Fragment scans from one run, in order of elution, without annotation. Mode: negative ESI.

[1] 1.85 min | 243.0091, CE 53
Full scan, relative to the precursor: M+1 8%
60.029	738
60.055	695
60.938	716
91.992	999
136.025	793

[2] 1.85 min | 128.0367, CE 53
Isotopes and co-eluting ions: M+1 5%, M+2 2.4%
78.241	269
84.926	287
90.483	291
91.990	403
92.795	327
128.037	999

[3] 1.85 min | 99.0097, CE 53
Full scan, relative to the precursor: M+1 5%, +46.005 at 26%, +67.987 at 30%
64.935	504
64.987	594
71.014	964
91.989	999
91.993	942
95.075	626
99.010	835

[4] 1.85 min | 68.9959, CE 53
50.718	898
52.809	999
53.480	842
59.921	980
60.524	824
63.487	996

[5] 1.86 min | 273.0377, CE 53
68.996	999
71.014	31
89.025	286
91.992	35
112.987	226
182.989	41

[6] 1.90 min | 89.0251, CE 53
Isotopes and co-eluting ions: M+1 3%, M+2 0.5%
71.014	27
87.009	21
89.025	999

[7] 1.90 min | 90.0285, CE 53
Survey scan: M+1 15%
56.582	47
57.062	50
78.655	51
90.029	999

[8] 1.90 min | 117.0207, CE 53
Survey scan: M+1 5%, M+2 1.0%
73.030	362
74.033	999
100.013	117

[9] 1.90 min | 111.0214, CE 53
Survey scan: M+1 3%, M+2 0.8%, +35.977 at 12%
68.014	19
78.960	16
79.958	20
91.989	32
91.994	21
111.021	999

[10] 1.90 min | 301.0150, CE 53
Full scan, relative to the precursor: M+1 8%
68.996	122
73.030	999
99.010	81
117.021	574

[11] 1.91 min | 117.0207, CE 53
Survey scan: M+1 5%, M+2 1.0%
73.030	999
74.033	96
75.034	952
91.990	64
99.010	30
101.014	140

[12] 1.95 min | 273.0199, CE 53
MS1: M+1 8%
68.996	999
89.025	279
91.989	54
91.994	37
112.987	220
117.022	31
182.990	46

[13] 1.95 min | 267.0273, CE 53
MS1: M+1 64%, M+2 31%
81.035	518
83.014	483
85.030	999
90.898	441
91.993	787
99.970	437
113.026	581
115.979	555
153.020	497

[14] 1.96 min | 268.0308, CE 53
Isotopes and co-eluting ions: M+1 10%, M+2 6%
61.988	999
91.990	67

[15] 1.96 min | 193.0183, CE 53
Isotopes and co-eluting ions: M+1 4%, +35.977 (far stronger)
53.047	33
79.958	125
80.966	999
91.993	51
193.018	119

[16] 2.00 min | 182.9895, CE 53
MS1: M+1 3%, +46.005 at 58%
68.996	999
112.987	250

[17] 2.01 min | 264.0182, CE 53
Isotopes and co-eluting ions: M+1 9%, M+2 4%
57.976	999

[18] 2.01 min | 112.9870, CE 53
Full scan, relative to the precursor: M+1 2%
68.996	999
112.987	41

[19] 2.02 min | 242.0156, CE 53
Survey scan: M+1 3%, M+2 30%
57.976	999
59.014	329
72.017	499
76.028	300
91.990	934
112.990	380
113.993	349
144.003	402
158.109	318
168.855	345

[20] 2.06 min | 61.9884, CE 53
61.988	999

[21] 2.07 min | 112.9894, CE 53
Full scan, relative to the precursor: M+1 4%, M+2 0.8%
68.996	999

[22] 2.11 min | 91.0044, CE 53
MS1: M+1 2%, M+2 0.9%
50.008	713
53.893	740
58.006	654
72.959	999

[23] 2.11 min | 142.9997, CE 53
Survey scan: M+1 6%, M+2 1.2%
59.014	840
65.957	319
71.014	703
83.015	375
87.010	836
99.010	392
115.005	513
115.922	999
125.841	347

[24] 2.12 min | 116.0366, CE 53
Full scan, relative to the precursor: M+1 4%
72.046	90
74.025	999
116.037	85

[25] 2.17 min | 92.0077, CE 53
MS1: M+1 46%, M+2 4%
60.231	862
76.740	903
80.533	999
85.523	945

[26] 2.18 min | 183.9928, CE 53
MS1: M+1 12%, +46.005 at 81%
68.996	999
69.999	440
91.993	113
112.986	115
113.990	189
169.889	54
180.918	66

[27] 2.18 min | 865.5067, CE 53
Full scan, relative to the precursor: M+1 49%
65.040	62
78.959	999
88.907	74
91.989	98
91.993	106
137.998	76
201.073	66
654.995	91
780.238	96
817.904	71
865.510	936

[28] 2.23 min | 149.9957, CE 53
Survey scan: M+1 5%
57.984	198
71.952	239
74.100	196
75.040	246
79.088	223
91.992	447
94.095	243
98.912	211
106.006	567
149.996	999

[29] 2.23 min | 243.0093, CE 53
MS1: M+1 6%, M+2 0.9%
59.014	484
71.014	565
91.991	328
112.990	999
140.897	269
143.000	403
188.054	291

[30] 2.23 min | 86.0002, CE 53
59.391	62
61.494	72
66.077	95
68.719	68
86.000	999

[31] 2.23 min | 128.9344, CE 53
58.559	143
67.019	570
83.080	154
83.658	144
84.944	999
98.421	171
100.148	196
108.652	192

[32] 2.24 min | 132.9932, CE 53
68.996	999
71.014	100
112.987	225

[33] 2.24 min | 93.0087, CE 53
50.365	231
64.007	387
65.015	999
83.714	307
93.010	923

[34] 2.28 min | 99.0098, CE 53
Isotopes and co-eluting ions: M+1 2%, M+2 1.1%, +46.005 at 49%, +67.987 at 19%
54.862	270
57.860	259
62.358	220
66.877	247
70.022	261
71.014	999
76.997	245
79.139	310
84.571	236
87.370	280

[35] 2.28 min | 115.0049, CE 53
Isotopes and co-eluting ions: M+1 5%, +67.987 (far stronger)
71.014	999
91.991	244
99.969	205
115.005	590

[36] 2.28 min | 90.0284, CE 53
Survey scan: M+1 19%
50.282	54
55.480	64
56.576	57
71.862	65
83.768	72
90.028	999

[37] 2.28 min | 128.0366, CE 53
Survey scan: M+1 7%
73.373	225
128.037	999

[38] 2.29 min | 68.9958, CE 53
69.009	999

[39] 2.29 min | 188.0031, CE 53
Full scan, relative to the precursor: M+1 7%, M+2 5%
79.958	992
91.989	69
107.039	250
108.047	999
188.004	146

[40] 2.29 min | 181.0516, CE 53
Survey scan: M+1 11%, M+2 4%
55.954	423
60.967	430
64.906	423
73.913	455
91.989	742
119.052	628
134.039	999
135.047	968
163.042	911
181.051	893

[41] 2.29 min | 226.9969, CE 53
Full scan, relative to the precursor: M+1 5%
59.299	548
88.729	552
91.474	525
93.689	664
112.990	999

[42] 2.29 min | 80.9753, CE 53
52.096	875
52.370	801
53.156	999
59.040	991
60.221	843

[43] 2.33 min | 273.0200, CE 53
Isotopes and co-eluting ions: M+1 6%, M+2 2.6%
54.931	41
59.054	39
68.996	999
78.950	43
89.025	370
112.987	245
250.818	50

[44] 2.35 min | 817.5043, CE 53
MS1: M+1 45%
59.014	77
78.959	999
91.989	142
91.995	100
132.878	48
152.997	53
156.118	55
279.234	260
301.880	54
780.205	75
817.507	860

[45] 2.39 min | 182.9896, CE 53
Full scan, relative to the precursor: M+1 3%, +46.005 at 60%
68.996	999
112.987	244

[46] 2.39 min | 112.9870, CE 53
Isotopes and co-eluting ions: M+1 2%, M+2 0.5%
68.996	999
112.987	41

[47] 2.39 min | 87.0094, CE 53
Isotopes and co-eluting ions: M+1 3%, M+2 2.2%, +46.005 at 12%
51.490	127
56.267	126
66.258	134
67.024	124
68.611	144
71.543	136
87.009	999

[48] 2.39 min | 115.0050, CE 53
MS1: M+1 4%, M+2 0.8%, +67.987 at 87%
58.947	208
72.017	646
74.025	999
91.991	405

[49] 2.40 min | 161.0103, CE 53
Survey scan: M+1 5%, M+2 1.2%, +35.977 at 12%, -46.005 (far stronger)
57.034	280
71.014	915
74.025	541
75.029	403
91.991	499
115.005	999
143.024	286

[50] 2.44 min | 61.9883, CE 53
61.988	999

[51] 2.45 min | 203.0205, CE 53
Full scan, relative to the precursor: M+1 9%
71.014	977
83.086	655
87.010	999
91.990	603
115.005	920
153.146	536
199.176	682

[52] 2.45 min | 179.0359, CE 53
79.958	234
80.966	999
83.880	34
91.989	68
91.994	86
99.010	37
134.039	147
135.047	251
179.037	65

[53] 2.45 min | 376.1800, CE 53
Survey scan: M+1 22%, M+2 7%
54.938	52
64.903	46
79.958	999
80.966	144
91.993	370
106.982	76
124.009	123
289.861	62
374.096	54
376.180	423

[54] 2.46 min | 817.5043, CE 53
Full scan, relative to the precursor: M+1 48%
78.960	999
174.095	198
478.105	254
679.840	315
780.254	237

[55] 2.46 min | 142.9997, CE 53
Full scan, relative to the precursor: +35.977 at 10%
62.119	796
62.201	835
62.318	999
70.085	907
76.735	888

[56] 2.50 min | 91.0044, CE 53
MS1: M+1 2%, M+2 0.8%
65.124	970
75.015	913
77.221	995
77.526	999

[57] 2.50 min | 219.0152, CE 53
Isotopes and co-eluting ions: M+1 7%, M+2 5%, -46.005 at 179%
52.038	289
64.014	278
68.996	652
71.014	273
91.991	999
101.916	297
112.990	339

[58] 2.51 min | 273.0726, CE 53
68.996	999
89.025	350
91.993	218
110.884	55
112.987	221
152.986	53
193.051	68
227.069	64
255.981	63

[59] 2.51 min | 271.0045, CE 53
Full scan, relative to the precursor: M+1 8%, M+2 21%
62.941	281
68.996	999
89.125	301
91.989	625
91.994	414
195.089	354
214.987	355

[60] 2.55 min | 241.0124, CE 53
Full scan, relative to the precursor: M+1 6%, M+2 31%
59.014	478
71.014	999
79.018	376
112.989	614
143.000	667
152.057	454

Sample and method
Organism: Mus musculus
Mass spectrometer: Thermo Q Exactive Orbitrap
Study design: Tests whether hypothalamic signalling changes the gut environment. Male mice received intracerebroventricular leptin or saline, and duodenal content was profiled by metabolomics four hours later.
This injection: time: 4 h after injection; dose: 3 µg per mouse; treatment: intracerebroventricular leptin; material: duodenum intestinal content; sample source: Intestinal content
Data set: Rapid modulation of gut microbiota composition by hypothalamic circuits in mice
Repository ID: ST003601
